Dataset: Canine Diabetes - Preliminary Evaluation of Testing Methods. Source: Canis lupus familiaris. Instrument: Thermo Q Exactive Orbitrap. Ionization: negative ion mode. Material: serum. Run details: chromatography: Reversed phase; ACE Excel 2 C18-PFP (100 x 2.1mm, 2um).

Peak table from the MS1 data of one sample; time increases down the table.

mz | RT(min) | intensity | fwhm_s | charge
337.0387 | 8.61 | 3.8e5 | 3 | 1
88.0036 | 8.62 | 1.3e5 | 11 | -
92.0250 | 8.63 | 1.4e5 | 29 | -
136.0404 | 8.63 | 9.1e4 | 3 | -
204.0278 | 8.63 | 8.4e4 | 2 | -
180.9731 | 8.63 | 4.6e5 | 139 | 1
181.0541 | 8.63 | 1.9e5 | 3 | 1
351.0179 | 8.63 | 1.7e5 | 3 | 1
277.0328 | 8.63 | 1.0e5 | 2 | 1
513.0706 | 8.63 | 7.8e4 | 3 | 1
186.1135 | 8.63 | 7.7e4 | 5 | -
361.2231 | 8.64 | 2.3e5 | 2 | 1
276.0987 | 8.64 | 8.9e4 | 2 | 1
344.0808 | 8.65 | 7.9e4 | 2 | 1
206.0822 | 8.66 | 1.5e5 | 2 | 1
107.0495 | 8.66 | 8.4e4 | 4 | -
254.9945 | 8.66 | 2.1e5 | 4 | 1
248.0961 | 8.66 | 1.0e5 | 2 | -
260.0538 | 8.66 | 1.0e5 | 2 | 1
346.0965 | 8.69 | 8.1e4 | 2 | 1
194.0821 | 8.70 | 9.2e4 | 2 | -
294.0054 | 8.70 | 7.3e4 | 4 | -
199.0976 | 8.70 | 1.3e5 | 2 | 1
431.0972 | 8.71 | 1.3e5 | 3 | 1
361.2231 | 8.71 | 5.8e5 | 3 | 1
193.0352 | 8.71 | 3.0e5 | 2 | 1
530.2791 | 8.72 | 3.0e5 | 2 | 1
190.0510 | 8.72 | 1.1e5 | 2 | 1
428.0919 | 8.73 | 4.6e5 | 2 | 1
217.1080 | 8.73 | 2.7e5 | 2 | 1
157.0870 | 8.73 | 2.4e5 | 2 | 1
295.0134 | 8.73 | 2.4e5 | 2 | 1
223.0142 | 8.73 | 2.2e5 | 2 | 1
301.0305 | 8.73 | 1.3e5 | 2 | 1
250.0333 | 8.73 | 9.5e4 | 2 | 1
147.0453 | 8.73 | 2.6e5 | 2 | 1
248.0959 | 8.73 | 1.2e5 | 2 | 1
119.0502 | 8.73 | 1.1e5 | 2 | -
261.1341 | 8.73 | 8.5e4 | 2 | -
79.9564 | 8.74 | 1.6e5 | 1 | -
389.0673 | 8.74 | 1.0e5 | 2 | 1
228.9938 | 8.75 | 8.2e4 | 23 | -
96.9592 | 8.75 | 3.3e5 | 3 | -
425.0346 | 8.75 | 1.4e5 | 2 | 1
330.9805 | 8.76 | 3.3e5 | 3 | -
258.9811 | 8.76 | 2.9e5 | 3 | 1
336.9973 | 8.76 | 2.2e5 | 3 | 1
79.9565 | 8.76 | 2.0e5 | 2 | -
403.0524 | 8.76 | 7.6e4 | 2 | 1
182.9885 | 8.76 | 2.8e5 | 23 | -
277.1291 | 8.76 | 1.8e5 | 2 | 1
286.0003 | 8.76 | 1.3e5 | 3 | -
398.9676 | 8.76 | 7.5e4 | 3 | 1
347.1348 | 8.77 | 7.4e4 | 2 | 1
274.0695 | 8.77 | 2.1e5 | 2 | 1
185.0720 | 8.77 | 1.5e5 | 3 | 1
186.1135 | 8.78 | 3.3e5 | 3 | 1
279.0444 | 8.78 | 2.0e5 | 3 | 1
168.0302 | 8.79 | 7.7e4 | 2 | -
151.0395 | 8.80 | 2.3e5 | 4 | 1
298.9841 | 8.80 | 7.8e4 | 4 | 1
166.9243 | 8.81 | 1.9e5 | 139 | -
256.9761 | 8.84 | 1.0e5 | 4 | -
200.1291 | 8.86 | 1.9e5 | 2 | 1
92.0250 | 8.86 | 1.4e5 | 10 | -
207.0121 | 8.86 | 1.2e5 | 4 | 1
197.9631 | 8.86 | 8.7e4 | 13 | -
170.9443 | 8.86 | 8.2e4 | 61 | -
299.0648 | 8.87 | 3.7e5 | 2 | 1
201.1133 | 8.87 | 9.4e4 | 3 | 1
195.0661 | 8.87 | 1.1e5 | 2 | 1
267.0540 | 8.87 | 9.5e4 | 2 | 1
361.0354 | 8.87 | 9.4e4 | 2 | 1
374.1277 | 8.88 | 3.3e5 | 2 | 1
135.0452 | 8.88 | 3.1e5 | 2 | -
248.0927 | 8.88 | 8.1e4 | 2 | -
159.1026 | 8.88 | 9.8e4 | 2 | -
261.1341 | 8.89 | 4.0e5 | 2 | 1
280.9930 | 8.89 | 2.5e5 | 2 | 1
203.0020 | 8.89 | 2.2e5 | 4 | 1
189.1132 | 8.89 | 1.0e5 | 2 | 1
188.0353 | 8.89 | 8.0e4 | 4 | 1
175.0974 | 8.89 | 2.9e5 | 3 | 1
212.9873 | 8.89 | 8.6e4 | 4 | -
246.0882 | 8.90 | 8.5e4 | 2 | 1
236.0927 | 8.90 | 6.4e5 | 2 | 1
162.0196 | 8.90 | 7.6e4 | 2 | -
405.0260 | 8.92 | 2.6e5 | 3 | 1
289.1656 | 8.92 | 7.3e4 | 2 | 1
361.2231 | 8.93 | 2.2e5 | 3 | 1
115.0764 | 8.94 | 6.3e5 | 2 | 1
163.0401 | 8.94 | 5.1e5 | 2 | 1
514.2842 | 8.94 | 1.1e5 | 2 | 1
274.0755 | 8.95 | 7.7e4 | 3 | 1
258.9915 | 8.96 | 1.1e5 | 4 | 1
245.1393 | 8.96 | 1.3e5 | 3 | 1
310.9309 | 8.97 | 1.3e5 | 87 | -
129.9758 | 8.97 | 1.3e5 | 15 | -
178.9489 | 8.98 | 1.2e5 | 140 | -
189.1132 | 8.98 | 9.8e4 | 2 | 1
